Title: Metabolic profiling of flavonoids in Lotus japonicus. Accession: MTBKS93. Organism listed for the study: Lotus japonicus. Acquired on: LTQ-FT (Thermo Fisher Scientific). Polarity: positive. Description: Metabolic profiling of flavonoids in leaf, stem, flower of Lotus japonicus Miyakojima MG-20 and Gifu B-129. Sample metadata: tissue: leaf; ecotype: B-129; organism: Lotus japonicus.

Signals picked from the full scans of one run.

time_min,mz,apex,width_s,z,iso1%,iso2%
30.95,1475.3906,7.4e4,8,1,70,31
30.95,250.2073,2.9e4,2,-,-,-
30.96,746.1814,8.8e4,8,2,64,-
30.96,363.6008,8.1e4,8,2,34,-
30.96,765.1637,4.7e4,11,1,35,-
30.96,242.4049,4.7e4,6,3,36,-
30.96,1453.4095,4.1e4,6,1,71,27
30.96,242.4037,3.6e4,8,3,46,-
30.96,242.4023,3.4e4,8,3,49,-
30.96,1109.2819,2.9e4,8,2,157,-
30.96,374.5954,1.9e4,10,2,36,-
30.96,680.1598,1.6e4,4,-,-,-
30.97,433.1131,1.1e5,8,-,-,-
30.97,865.2138,5.9e4,4,-,-,-
30.97,596.9439,1.9e4,2,-,-,-
30.98,424.1076,2.5e4,10,2,41,-
30.98,754.1676,2.3e4,9,1,54,-
30.98,271.1878,1.9e4,5,-,-,-
30.99,551.8549,2.2e4,4,-,-,-
30.99,1335.4814,2.0e4,8,-,-,-
30.99,811.1600,1.8e4,11,-,-,-
31.01,881.2109,2.9e4,8,1,46,-
31.01,266.2325,2.7e4,9,-,-,-
31.01,804.2048,2.3e4,8,2,93,-
31.01,844.2351,2.0e4,10,-,-,-
31.01,421.6245,1.9e4,10,2,76,-
31.01,754.6693,1.7e4,8,-,-,-
31.02,434.1156,2.6e4,9,-,-,-
31.02,378.0350,5.7e4,15,-,-,-
31.02,421.6282,3.8e4,8,-,-,-
31.05,749.1710,4.0e4,10,-,-,-
31.07,376.0380,5.6e4,8,-,-,-
31.08,540.9479,5.0e4,2,-,-,-
31.08,682.0742,3.5e4,2,-,-,-
31.08,551.3399,3.5e4,7,-,-,-
31.09,609.2683,1.8e4,17,-,-,-
31.10,557.1988,2.6e4,3,-,-,-
31.10,409.1832,2.2e4,4,-,-,-
31.10,406.2433,6.1e4,7,1,25,-
31.12,266.2324,2.8e4,6,-,-,-
31.13,1361.7407,4.2e4,4,-,-,-
31.13,379.0402,3.3e4,3,-,-,-
31.14,1125.6420,9.6e4,6,-,-,-
31.14,1358.6284,3.7e4,4,-,-,-
31.15,411.1987,2.4e4,9,-,-,-
31.15,1352.8299,1.7e4,7,-,-,-
31.16,1352.6305,2.0e4,5,-,-,-
31.16,376.0378,5.9e4,4,-,-,-
31.20,249.2058,3.3e4,4,-,-,-
31.21,763.2052,2.0e4,7,1,30,-
31.22,407.2464,2.3e4,3,-,-,-
31.24,610.2678,7.6e4,3,-,-,-
31.26,378.0350,5.9e4,28,-,-,-
31.26,271.1874,1.9e4,3,-,-,-
31.26,609.2684,1.8e4,11,-,-,-
31.27,266.2324,3.2e4,8,1,13,-
31.31,249.2058,3.4e4,4,-,-,-
31.33,1352.8244,3.0e4,4,-,-,-
31.35,271.1877,2.1e4,13,-,-,-
31.35,380.0320,1.7e4,15,-,-,-
31.38,1101.6547,1.8e4,11,-,-,-
31.38,562.3334,1.8e4,14,-,-,-
31.40,249.2059,3.4e4,8,-,-,-
31.42,551.3395,2.2e4,4,-,-,-
31.42,433.1130,1.9e4,5,-,-,-
31.43,266.2324,3.7e4,20,-,-,-
31.46,886.2605,2.4e4,10,-,-,-
31.48,865.2368,1.1e5,13,1,45,12
31.48,421.6279,2.7e4,9,2,44,-
31.48,881.2104,2.4e4,13,1,46,-
31.49,609.2685,1.6e4,7,-,-,-
31.54,573.2287,4.7e4,21,-,-,-
31.56,376.0379,6.5e4,23,1,19,-
31.56,670.2914,5.4e4,8,1,21,-
31.56,578.1840,1.6e4,8,-,-,-
31.57,540.6104,3.5e4,4,-,-,-
31.57,271.1879,1.7e4,8,-,-,-
31.60,562.1545,3.1e4,7,-,-,-
31.60,249.2057,3.9e4,8,-,-,-
31.60,550.8484,1.8e4,92,-,-,-
31.60,1035.2971,1.6e4,9,-,-,-
31.63,376.0379,6.3e4,34,-,-,-
31.65,557.1972,6.1e4,10,1,23,-
31.65,559.3619,1.6e4,54,-,-,-
31.66,1140.6184,6.3e4,4,-,-,-
31.67,727.2076,1.1e5,12,1,43,-
31.68,879.1947,2.0e4,7,-,-,-
31.68,749.1893,1.6e4,12,-,-,-
31.71,752.1502,1.9e4,4,-,-,-
31.71,271.1876,1.7e4,7,-,-,-
31.73,378.0350,6.4e4,20,-,-,-
31.74,379.0367,2.9e4,4,-,-,-
31.76,380.0320,2.2e4,25,-,-,-
31.77,611.1605,3.4e4,9,-,-,-
31.81,434.2739,1.8e4,8,-,-,-
31.82,573.2207,3.3e4,4,-,-,-
31.84,249.2059,3.8e4,11,-,-,-
31.87,266.2324,3.1e4,5,-,-,-
31.89,821.2105,9.3e4,9,1,39,11
31.89,837.1845,2.2e4,8,1,35,-
